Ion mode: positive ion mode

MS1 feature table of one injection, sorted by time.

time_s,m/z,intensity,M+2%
348,413.031,4.1e1,-
348,112.960,1.1e1,-
348,171.997,1.1e1,-
350,659.158,2.4e1,-
350,1049.853,1.1e1,-
350,1301.104,1.1e1,-
352,341.145,1.1e1,-
352,210.020,1.9e1,-
352,357.141,1.8e1,-
352,145.929,1.2e1,-
353,100.508,1.5e1,-
354,508.164,2.3e1,-
354,775.188,2.2e1,-
355,237.956,6.5e1,-
355,329.982,5.6e1,-
355,114.974,1.4e1,-
356,139.039,4.1e1,-
356,121.029,3.3e1,-
356,278.981,2.0e1,-
356,130.005,1.7e1,-
356,233.987,2.8e1,-
356,1023.276,2.7e1,-
357,1288.007,1.9e1,-
357,1472.929,1.3e1,-
357,311.122,1.9e1,-
358,1027.354,1.4e1,-
358,156.971,1.1e1,-
358,130.009,2.3e1,-
360,154.986,1.9e1,-
360,145.933,1.4e1,-
360,158.002,2.9e1,-
360,171.989,1.0e1,-
363,100.508,1.3e1,-
363,469.110,4.4e1,-
363,631.157,4.2e1,-
364,775.216,4.4e1,-
364,661.205,1.3e1,-
365,186.957,4.3e1,-
365,719.214,1.4e1,-
367,671.194,5.2e1,-
